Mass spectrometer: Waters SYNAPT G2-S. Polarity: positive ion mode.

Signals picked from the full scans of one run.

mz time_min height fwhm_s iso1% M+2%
359.106 9.65 7.4e2 32 - -
339.250 9.65 6.6e2 40 - -
241.180 9.65 6.2e2 35 - -
399.248 9.65 5.9e2 41 - -
469.310 9.65 5.6e2 25 - -
285.131 9.65 5.5e2 105 - -
547.358 9.65 5.4e2 28 - -
304.300 9.65 4.9e2 65 - -
274.172 9.65 4.8e2 37 - -
376.319 9.65 4.6e2 37 - -
379.112 9.65 4.3e2 20 - -
136.049 9.65 4.2e2 100 - -
394.933 9.65 3.9e2 136 - -
145.106 9.65 3.2e2 44 - -
429.260 9.71 1.7e3 25 - -
536.163 9.71 1.6e3 25 - -
236.168 9.71 8.3e2 153 - -
415.282 9.71 6.1e2 33 - -
793.561 9.71 5.7e2 17 - -
402.357 9.71 5.4e2 93 - -
283.225 9.71 5.4e2 57 - -
138.055 9.71 4.8e2 60 - -
559.378 9.71 4.8e2 25 - -
134.072 9.71 4.5e2 181 - -
303.105 9.71 4.1e2 133 - -
235.130 9.71 4.0e2 110 - -
151.097 9.71 3.0e2 37 - -
329.158 9.71 2.7e2 57 - -
261.110 9.79 1.6e3 145 20 -
522.598 9.79 1.3e3 13 - -
282.221 9.79 1.2e3 108 - -
114.067 9.79 1.2e3 121 - -
427.301 9.79 9.9e2 28 - -
381.110 9.79 7.2e2 20 - -
125.071 9.79 6.2e2 249 - -
320.864 9.79 5.9e2 113 - -
149.083 9.79 5.9e2 197 - -
369.260 9.79 3.9e2 32 - -
232.811 9.79 3.9e2 85 - -
621.271 9.79 2.7e2 53 - -
200.863 9.85 1.6e3 113 - -
361.146 9.85 1.5e3 245 - -
383.277 9.85 1.5e3 24 - -
250.178 9.85 9.3e2 28 - -
353.267 9.85 9.0e2 20 - -
378.902 9.85 8.1e2 28 - -
255.121 9.85 6.4e2 232 - -
336.838 9.85 6.2e2 101 - -
329.193 9.85 4.8e2 48 - -
533.218 9.85 4.4e2 68 - -
339.157 9.85 4.1e2 44 - -
167.080 9.85 3.9e2 45 - -
362.762 9.85 2.4e2 40 - -
252.876 9.93 9.9e2 81 - -
455.277 9.93 7.0e2 17 - -
495.329 9.93 4.8e2 37 - -
185.889 9.93 4.7e2 56 - -
279.194 9.93 4.4e2 69 - -
139.087 9.93 4.3e2 257 - -
352.809 9.93 4.1e2 76 - -
368.777 9.93 4.1e2 36 - -
299.182 9.93 3.9e2 81 - -
579.347 9.93 3.4e2 23 - -
137.071 9.93 3.4e2 44 - -
259.094 9.93 3.4e2 40 - -
420.796 9.93 2.7e2 33 - -
136.022 9.98 6.0e2 109 - -
136.087 9.98 4.0e2 121 - -
611.422 9.98 2.5e2 36 - -
337.105 10.04 1.2e3 130 - -
268.850 10.04 1.0e3 118 - -
405.172 10.04 9.5e2 149 - -
224.029 10.04 7.8e2 242 - -
350.254 10.04 5.4e2 149 - -
637.388 10.04 5.2e2 33 - -
229.105 10.04 4.8e2 197 - -
227.126 10.04 4.7e2 101 - -
196.959 10.04 4.1e2 105 - -
151.087 10.04 3.6e2 48 - -
134.097 10.04 3.3e2 105 - -
289.176 10.04 2.3e2 32 - -
166.084 10.12 1.1e3 110 - -
465.317 10.12 1.1e3 28 - -
213.146 10.12 1.1e3 253 - -
301.162 10.12 1.1e3 120 - -
745.592 10.12 1.0e3 25 - -
176.119 10.12 1.0e3 28 - -
239.089 10.12 8.1e2 125 - -
771.607 10.12 6.9e2 28 - -
787.585 10.12 6.3e2 60 - -
280.097 10.12 5.2e2 85 - -
307.189 10.12 4.9e2 45 - -
293.172 10.12 4.2e2 93 - -
240.004 10.12 3.0e2 93 - -
204.125 10.12 2.8e2 28 - -
199.181 10.18 1.2e3 266 - -
215.089 10.18 8.7e2 117 - -
268.852 10.18 8.3e2 80 - -
610.179 10.18 5.9e2 53 - -
705.522 10.18 5.5e2 60 - -
530.851 10.18 4.0e2 33 - -
762.571 10.18 3.9e2 28 - -
284.332 10.18 3.3e2 125 - -
171.150 10.26 1.8e3 205 - -
301.075 10.26 1.8e3 253 - -
171.100 10.26 1.7e3 210 - -
691.493 10.26 1.4e3 25 - -
187.126 10.26 1.1e3 241 - -
216.837 10.26 9.5e2 93 - -
485.345 10.26 9.5e2 21 - -
220.112 10.26 7.7e2 145 - -
339.287 10.26 7.2e2 16 - -
252.952 10.26 6.5e2 28 - -
373.219 10.26 5.6e2 153 - -
166.109 10.26 3.4e2 76 - -
770.847 10.26 3.3e2 48 - -
305.157 10.26 3.1e2 85 - -
471.364 10.32 1.1e3 25 - -
383.313 10.32 1.0e3 16 - -
427.339 10.32 1.0e3 16 - -
135.003 10.32 7.6e2 204 - -
229.069 10.32 6.1e2 145 - -
329.226 10.32 5.1e2 36 - -
178.135 10.32 4.4e2 85 - -
540.799 10.32 3.9e2 73 - -
241.178 10.32 3.3e2 60 - -
404.825 10.32 3.2e2 45 - -
164.107 10.32 2.6e2 64 - -
637.243 10.32 2.4e2 28 - -
360.244 10.40 1.2e3 173 - -
495.837 10.40 1.0e3 20 - -
761.567 10.40 6.6e2 56 - -
495.345 10.40 6.1e2 28 - -
333.335 10.40 3.3e2 164 - -
788.585 10.40 3.1e2 36 - -
167.119 10.40 2.9e2 41 - -
349.272 10.45 9.7e2 25 - -
377.121 10.45 5.6e2 100 - -
359.203 10.45 4.4e2 177 - -
114.092 10.45 4.1e2 124 - -
663.453 10.45 4.0e2 69 - -
378.961 10.45 3.7e2 121 - -
608.786 10.45 3.2e2 61 - -
138.056 10.45 2.9e2 68 - -
255.058 10.45 2.6e2 36 - -
182.058 10.51 4.7e2 133 - -
189.052 10.51 4.3e2 73 - -
410.851 10.51 4.0e2 16 - -
251.126 10.51 3.5e2 141 - -
845.697 10.51 3.1e2 106 - -
593.339 10.51 3.1e2 32 - -
128.954 10.51 2.9e2 23 - -
127.088 10.51 2.6e2 41 - -
241.106 10.51 2.4e2 65 - -
245.136 10.59 4.2e2 84 - -
734.815 10.59 4.2e2 36 - -
708.806 10.59 2.8e2 23 - -
561.363 10.59 2.6e2 36 - -
190.109 10.59 2.4e2 65 - -
361.149 10.65 1.2e3 23 - -
705.508 10.65 7.2e2 61 - -
185.115 10.65 6.7e2 188 - -
187.095 10.65 6.2e2 121 - -
556.859 10.65 4.4e2 32 - -
313.163 10.65 4.1e2 217 - -
172.112 10.65 3.8e2 101 - -
724.777 10.65 2.7e2 40 - -
445.169 10.65 2.5e2 35 - -
245.100 10.73 1.1e3 245 - -
174.128 10.73 1.1e3 245 - -
207.111 10.73 9.0e2 177 - -
802.795 10.73 5.6e2 125 - -
305.153 10.73 4.3e2 73 - -
360.361 10.73 3.5e2 132 - -
130.159 10.73 3.4e2 173 - -
456.839 10.73 3.3e2 40 - -
332.211 10.73 2.8e2 40 - -
472.814 10.73 2.4e2 25 - -
489.191 10.73 2.3e2 25 - -
619.409 10.73 1.8e2 36 - -
634.873 10.79 5.1e2 89 - -
250.178 10.79 3.7e2 84 - -
135.092 10.79 3.4e2 92 - -
139.098 10.87 6.3e2 28 - -
193.132 10.87 6.0e2 125 - -
382.315 10.87 5.6e2 213 - -
338.109 10.87 3.8e2 61 - -
577.244 10.87 3.7e2 25 - -
520.820 10.87 3.3e2 44 - -
354.896 10.87 3.1e2 28 - -
137.071 10.87 3.1e2 25 - -
161.108 10.87 2.8e2 43 - -
175.123 10.87 2.5e2 41 - -
505.169 10.87 2.5e2 25 - -
313.213 10.87 2.4e2 45 - -
462.921 10.87 2.4e2 51 - -
259.116 10.92 5.9e2 169 - -
259.153 10.92 4.7e2 56 - -
572.831 10.92 3.5e2 23 - -
269.136 10.92 3.4e2 80 - -
377.176 10.92 2.8e2 68 - -
339.157 10.92 1.8e2 36 - -
216.125 10.98 5.2e2 40 - -
148.113 10.98 4.8e2 253 - -
312.259 10.98 3.8e2 49 - -
168.114 10.98 3.0e2 97 - -
138.091 10.98 2.6e2 127 - -
219.110 10.98 2.6e2 40 - -
631.112 10.98 2.5e2 64 - -
478.843 10.98 2.3e2 35 - -
315.178 11.06 9.9e2 237 - -
271.152 11.06 9.9e2 193 - -
566.887 11.06 6.6e2 53 - -
175.133 11.06 5.3e2 109 - -
682.797 11.06 5.2e2 88 - -
666.824 11.06 5.0e2 64 - -
269.209 11.06 3.4e2 104 - -
192.113 11.06 2.9e2 112 - -
244.123 11.06 2.7e2 28 - -
164.082 11.06 2.4e2 64 - -
166.098 11.12 7.9e2 245 - -
598.835 11.12 6.9e2 109 - -
289.125 11.12 5.8e2 84 - -
164.119 11.12 5.8e2 48 - -
257.099 11.12 3.1e2 51 - -
817.667 11.12 3.0e2 73 - -
362.150 11.12 2.8e2 105 - -
354.285 11.20 8.0e2 147 - -
218.108 11.20 8.0e2 225 - -
329.193 11.20 4.9e2 116 - -
167.079 11.20 3.7e2 48 - -
184.113 11.20 2.9e2 156 - -
228.233 11.20 2.5e2 109 - -
182.191 11.20 2.5e2 32 - -
136.077 11.20 2.5e2 33 - -
181.112 11.20 2.2e2 53 - -
201.111 11.25 4.8e2 240 - -
459.272 11.25 4.7e2 41 - -
435.140 11.25 3.9e2 20 - -
761.569 11.25 3.7e2 23 - -
776.795 11.25 3.5e2 51 - -
190.134 11.25 3.4e2 99 - -
285.206 11.25 3.2e2 36 - -
614.805 11.25 2.9e2 56 - -
128.954 11.25 2.5e2 64 - -
706.130 11.25 2.0e2 56 - -
383.126 11.33 1.6e3 25 - -
271.188 11.33 9.7e2 232 - -
151.123 11.33 5.0e2 233 - -
260.898 11.33 4.4e2 61 - -
557.097 11.33 4.2e2 63 - -
750.784 11.33 4.2e2 60 - -
165.102 11.33 4.1e2 155 - -
685.202 11.33 3.6e2 96 - -
180.081 11.33 2.3e2 25 - -
177.103 11.33 2.0e2 32 - -
302.079 11.39 4.0e2 232 - -
292.073 11.39 3.8e2 100 - -
172.153 11.39 3.2e2 68 - -
155.155 11.39 3.1e2 128 - -
178.135 11.39 2.7e2 32 - -
844.783 11.39 2.5e2 48 - -
287.146 11.45 6.7e2 104 - -
608.942 11.45 6.5e2 28 - -
719.520 11.45 5.6e2 12 - -
244.924 11.45 4.7e2 44 - -
284.824 11.45 3.9e2 28 - -
546.819 11.45 3.7e2 20 - -
118.066 11.45 2.9e2 148 - -
127.087 11.45 2.7e2 99 - -
187.145 11.45 2.5e2 56 - -
190.097 11.45 2.2e2 28 - -
846.707 11.45 2.1e2 36 - -
410.847 11.53 5.6e2 88 - -
196.959 11.53 4.3e2 28 - -
262.181 11.53 3.7e2 205 - -
249.049 11.53 3.5e2 117 - -
126.078 11.53 3.3e2 61 - -
279.193 11.53 2.7e2 41 - -
520.813 11.53 2.6e2 28 - -
838.832 11.53 2.5e2 40 - -
188.118 11.53 2.4e2 25 - -
287.085 11.53 2.0e2 16 - -
233.078 11.58 1.0e3 232 - -
733.533 11.58 3.9e2 36 - -
786.833 11.58 2.7e2 28 - -
204.124 11.58 2.7e2 51 - -
150.103 11.66 7.4e2 237 - -
566.892 11.66 5.1e2 64 - -
369.296 11.66 3.7e2 71 - -
792.764 11.66 3.4e2 81 - -
178.160 11.66 3.4e2 76 - -
400.217 11.66 2.5e2 43 - -
258.140 11.66 2.5e2 28 - -
125.108 11.72 1.6e3 212 - -
462.860 11.72 1.0e3 112 - -
292.071 11.72 4.5e2 40 - -
724.781 11.72 3.2e2 87 - -
337.232 11.72 3.1e2 28 - -
149.023 11.72 3.0e2 36 - -
445.165 11.72 3.0e2 48 - -
174.092 11.72 2.7e2 28 - -
171.064 11.72 2.7e2 40 - -
803.658 11.72 2.1e2 41 - -
373.121 11.80 1.6e3 36 25 -
640.442 11.80 1.2e3 15 76 -
103.076 11.80 5.4e2 136 - -
108.081 11.80 5.4e2 192 - -
441.108 11.80 4.4e2 36 - -
153.114 11.80 4.1e2 193 - -
750.774 11.80 3.8e2 31 - -
259.152 11.80 3.7e2 44 - -
163.123 11.80 3.5e2 176 - -
232.169 11.80 3.0e2 107 - -
132.081 11.80 2.8e2 44 - -
150.092 11.80 2.7e2 92 - -
137.071 11.80 2.6e2 16 - -
779.150 11.86 8.2e2 31 64 88
758.221 11.86 5.6e2 41 - -
425.134 11.86 5.5e2 40 - -
759.217 11.86 4.4e2 20 66 -
305.157 11.86 4.4e2 96 - -
421.147 11.86 4.3e2 160 - -
147.092 11.86 3.9e2 112 - -
156.081 11.86 3.6e2 48 - -
493.122 11.86 3.5e2 28 - -
316.181 11.86 2.3e2 40 - -
126.094 11.86 2.0e2 31 - -
640.818 11.92 4.6e2 92 - -
430.389 11.92 4.1e2 104 - -
389.093 11.92 4.0e2 40 - -
151.098 11.92 3.3e2 72 - -
377.213 11.92 3.1e2 44 - -
299.110 11.92 3.1e2 49 - -
191.117 11.92 2.6e2 48 - -
243.120 11.99 1.2e3 240 - -
355.285 11.99 5.6e2 41 - -
153.103 11.99 4.8e2 188 - -
181.096 11.99 4.2e2 71 - -
166.110 11.99 3.5e2 96 - -
376.218 11.99 3.4e2 116 - -
274.098 11.99 3.0e2 148 - -
245.115 11.99 2.9e2 28 - -
291.157 11.99 2.9e2 31 - -
259.095 11.99 2.7e2 28 - -
386.842 11.99 2.6e2 56 - -
261.146 11.99 2.5e2 96 - -
378.961 11.99 1.7e2 28 - -
279.093 12.05 1.7e3 250 - -
297.244 12.05 5.9e2 25 - -
355.152 12.05 5.8e2 31 - -
371.127 12.05 5.1e2 20 - -
180.114 12.05 3.9e2 220 - -
303.105 12.05 3.6e2 76 - -
401.141 12.05 3.0e2 31 - -
464.861 12.05 2.6e2 20 - -
214.114 12.05 2.3e2 48 - -
485.301 12.13 1.0e3 16 36 -
245.134 12.13 5.5e2 31 - -
177.113 12.13 4.7e2 112 - -
192.138 12.13 4.6e2 31 - -
164.144 12.13 4.5e2 116 - -
181.108 12.13 3.7e2 40 - -
239.093 12.13 3.4e2 56 - -
221.163 12.13 3.3e2 117 - -
221.075 12.13 3.0e2 97 - -
190.110 12.13 3.0e2 116 - -
533.220 12.13 2.2e2 36 - -
262.113 12.13 2.1e2 23 - -
179.064 12.19 1.3e3 192 - -
331.209 12.19 8.9e2 168 - -
109.077 12.19 8.3e2 217 - -
669.465 12.19 5.6e2 16 - -
157.084 12.19 4.6e2 210 - -
250.178 12.19 4.2e2 88 - -
104.071 12.19 3.0e2 53 - -
705.508 12.19 2.6e2 28 - -
468.807 12.19 2.3e2 35 - -
122.097 12.27 1.7e3 237 - -
787.581 12.27 5.6e2 28 - -
337.235 12.27 4.5e2 81 - -
457.266 12.27 3.1e2 43 - -
194.129 12.27 2.9e2 59 - -
165.048 12.27 2.7e2 48 - -
243.085 12.27 2.4e2 56 - -
126.067 12.27 2.3e2 48 - -
308.206 12.27 2.3e2 25 - -
208.134 12.27 1.9e2 28 - -
162.103 12.32 9.5e2 213 - -
172.153 12.32 3.0e2 28 - -
196.958 12.32 3.0e2 31 - -
771.609 12.32 2.9e2 51 - -
489.191 12.32 2.8e2 44 - -
165.139 12.32 2.7e2 99 - -
164.106 12.32 2.6e2 40 - -
243.941 12.32 2.6e2 20 - -
307.188 12.32 2.4e2 49 - -
332.331 12.38 1.1e3 230 - -
761.567 12.38 5.2e2 64 - -
191.130 12.38 4.1e2 153 - -
